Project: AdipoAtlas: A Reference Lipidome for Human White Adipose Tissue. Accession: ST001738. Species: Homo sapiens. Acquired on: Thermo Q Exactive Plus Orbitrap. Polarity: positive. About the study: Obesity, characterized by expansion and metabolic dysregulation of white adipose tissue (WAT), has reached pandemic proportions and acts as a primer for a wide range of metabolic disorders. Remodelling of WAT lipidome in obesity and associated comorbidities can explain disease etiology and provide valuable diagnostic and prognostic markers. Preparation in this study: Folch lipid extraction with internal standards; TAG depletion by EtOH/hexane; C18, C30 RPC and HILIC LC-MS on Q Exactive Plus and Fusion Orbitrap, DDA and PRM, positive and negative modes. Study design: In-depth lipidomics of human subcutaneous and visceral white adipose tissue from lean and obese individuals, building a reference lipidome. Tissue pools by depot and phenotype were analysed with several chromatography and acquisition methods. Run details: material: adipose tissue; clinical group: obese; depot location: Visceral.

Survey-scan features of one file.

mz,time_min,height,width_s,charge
177.981,4.57,1.4e6,6,-
217.050,4.57,9.6e5,6,-
162.969,4.57,6.1e5,6,-
186.995,4.59,2.8e6,3,-
180.978,4.59,8.8e5,7,-
222.005,4.59,6.7e5,2,-
222.055,4.59,6.4e5,2,-
228.069,4.59,5.5e5,10,-
211.012,4.60,3.8e6,3,-
402.358,4.60,2.4e6,3,1
183.062,4.60,2.3e6,6,1
158.973,4.60,2.1e6,6,-
285.290,4.60,1.2e6,3,1
161.968,4.60,8.6e5,6,-
401.262,4.60,8.5e5,3,2
675.440,4.60,7.9e5,3,2
176.983,4.60,5.8e5,6,-
167.049,4.60,5.3e5,3,-
315.964,4.60,4.9e5,3,-
179.093,4.62,2.1e6,6,-
175.098,4.62,1.8e6,6,-
177.077,4.62,6.7e5,7,-
173.082,4.62,6.2e5,5,-
200.093,4.62,5.7e5,6,-
402.358,4.66,1.9e6,2,-
697.453,4.66,1.3e6,2,2
443.273,4.66,1.3e6,2,2
222.055,4.66,1.2e6,3,-
235.012,4.66,9.2e5,2,-
675.440,4.66,9.2e5,2,2
222.005,4.66,7.6e5,3,-
201.017,4.66,7.5e5,2,-
164.093,4.66,7.4e5,3,-
297.991,4.66,6.6e5,4,-
203.996,4.66,6.3e5,2,-
320.958,4.66,6.2e5,3,-
166.052,4.66,5.9e5,3,1
208.119,4.66,5.9e5,2,-
719.466,4.66,5.7e5,3,2
240.028,4.66,5.3e5,3,-
170.129,4.66,4.9e5,2,-
184.145,4.66,4.9e5,2,-
199.039,4.71,3.8e6,2,-
176.023,4.71,1.5e6,2,-
162.969,4.71,6.1e5,4,-
161.082,4.74,2.7e6,4,1
165.077,4.74,2.0e6,11,1
179.093,4.74,1.9e6,4,-
175.098,4.74,1.3e6,2,-
223.064,4.74,5.5e5,5,-
200.093,4.75,7.3e5,4,1
177.077,4.75,7.1e5,4,-
173.082,4.75,6.4e5,4,1
165.051,4.78,3.7e6,2,1
193.986,4.78,1.2e6,3,-
697.453,4.78,1.1e6,2,2
222.005,4.78,9.3e5,3,-
158.154,4.78,8.1e5,3,-
222.055,4.78,7.1e5,3,-
184.145,4.78,6.2e5,3,-
320.958,4.78,6.1e5,8,-
201.997,4.78,5.8e5,9,-
298.347,4.78,5.8e5,3,-
675.440,4.78,4.9e5,3,2
537.275,4.78,8.0e5,3,-
175.098,4.81,1.2e6,6,-
175.985,4.83,3.5e6,5,-
177.981,4.83,1.3e6,5,-
162.969,4.83,6.9e5,8,-
176.983,4.83,6.2e5,5,-
199.999,4.85,3.3e6,6,1
165.051,4.85,3.3e6,4,1
443.273,4.85,2.9e6,3,2
165.114,4.85,2.6e6,6,1
401.262,4.85,2.3e6,6,2
183.062,4.85,2.2e6,6,1
192.124,4.85,2.0e6,6,1
202.994,4.85,1.7e6,3,-
361.245,4.85,1.6e6,3,1
167.129,4.85,1.5e6,6,1
190.109,4.85,1.4e6,7,1
167.093,4.85,1.3e6,13,-
176.093,4.85,1.1e6,7,-
169.108,4.85,1.1e6,6,-
158.093,4.85,1.1e6,7,-
204.125,4.85,1.0e6,7,-
194.140,4.85,9.9e5,7,-
180.124,4.85,9.7e5,7,-
719.466,4.85,9.2e5,3,2
206.140,4.85,8.9e5,7,-
179.129,4.85,8.7e5,6,-
152.118,4.85,8.0e5,6,-
155.129,4.85,8.0e5,6,-
222.055,4.85,7.8e5,5,-
235.012,4.85,7.6e5,4,-
219.135,4.85,7.2e5,7,-
231.135,4.85,6.7e5,6,-
201.017,4.85,6.2e5,3,-
208.119,4.85,6.1e5,7,-
233.151,4.85,5.9e5,6,-
170.129,4.85,5.5e5,4,-
206.104,4.85,5.3e5,7,-
315.964,4.85,5.2e5,5,-
183.124,4.85,5.0e5,7,-
155.093,4.85,4.9e5,5,-
176.023,4.85,1.5e6,5,-
203.996,4.85,5.9e5,8,-
223.064,4.87,5.3e5,5,-
158.973,4.88,2.3e6,6,-
201.072,4.88,1.3e6,5,-
217.050,4.88,1.3e6,5,-
180.978,4.88,9.7e5,5,-
161.968,4.88,8.9e5,6,-
180.895,4.88,7.4e5,3,-
297.991,4.88,7.3e5,5,-
155.154,4.89,3.2e6,2,1
165.114,4.89,2.3e6,2,-
202.994,4.89,1.9e6,3,1
719.466,4.89,1.2e6,2,2
177.114,4.89,9.4e5,3,-
302.196,4.89,7.4e5,2,1
584.401,4.89,6.0e5,2,1
161.082,4.90,1.8e6,4,-
175.098,4.90,9.8e5,5,-
151.098,4.93,2.4e6,3,-
158.973,4.93,1.9e6,3,1
202.994,4.93,1.7e6,2,-
161.968,4.93,6.8e5,3,-
162.969,4.93,6.6e5,3,-
175.985,4.94,3.3e6,3,1
199.999,4.94,3.0e6,3,-
183.062,4.94,2.2e6,3,1
176.023,4.94,1.4e6,3,-
361.244,4.94,1.2e6,3,-
201.072,4.94,1.1e6,3,-
217.050,4.94,1.1e6,3,-
193.986,4.94,1.0e6,3,-
297.991,4.94,7.2e5,3,-
302.196,4.94,7.2e5,3,-
203.996,4.94,6.9e5,3,-
176.983,4.94,5.5e5,3,-
231.116,4.95,1.4e6,6,-
175.098,4.97,9.8e5,3,-
202.994,4.98,2.0e6,3,-
333.213,4.98,1.6e6,3,-
697.453,4.98,1.2e6,3,-
222.055,4.98,8.9e5,3,-
151.098,4.99,3.5e6,4,-
161.082,5.00,2.3e6,3,1
165.077,5.00,1.9e6,3,-
179.093,5.00,1.6e6,5,1
175.098,5.00,1.3e6,2,-
152.082,5.00,1.1e6,6,1
202.109,5.00,1.0e6,6,1
177.077,5.00,6.6e5,3,-
173.082,5.00,5.4e5,3,-
191.093,5.00,5.3e5,8,-
160.087,5.00,5.3e5,3,-
200.093,5.00,5.0e5,5,1
223.064,5.01,6.3e5,4,1
159.067,5.01,5.0e5,3,-
333.213,5.03,1.2e6,5,1
193.986,5.03,1.1e6,8,-
361.245,5.03,7.3e5,2,-
186.995,5.04,3.0e6,6,-
268.998,5.04,2.3e6,5,-
164.921,5.04,1.6e6,6,-
167.093,5.04,1.3e6,7,-
202.975,5.04,1.2e6,6,-
175.098,5.04,1.2e6,4,-
180.894,5.04,1.0e6,6,-
180.978,5.04,9.9e5,6,-
222.005,5.04,8.5e5,5,-
206.140,5.04,8.3e5,7,-
298.347,5.04,7.2e5,3,-
297.991,5.04,7.1e5,5,-
697.955,5.04,7.0e5,2,2
202.969,5.04,6.8e5,12,-
218.949,5.04,5.6e5,11,-
315.964,5.04,5.5e5,8,-
169.145,5.04,4.9e5,7,-
162.969,5.06,5.5e5,15,-
222.055,5.07,9.6e5,5,-
235.012,5.07,8.1e5,7,-
183.062,5.08,2.1e6,7,-
719.466,5.08,1.4e6,3,2
167.093,5.08,1.3e6,6,-
201.072,5.08,9.2e5,6,-
697.453,5.08,8.6e5,3,-
202.000,5.08,8.4e5,7,-
741.479,5.08,5.6e5,3,-
184.145,5.08,5.5e5,4,-
158.973,5.09,1.9e6,8,-
176.023,5.09,1.4e6,6,-
217.050,5.09,7.8e5,6,-
228.069,5.09,5.2e5,61,-
175.985,5.10,3.1e6,8,-
177.981,5.10,1.2e6,8,-
161.968,5.10,7.4e5,7,-
176.983,5.10,5.2e5,12,-
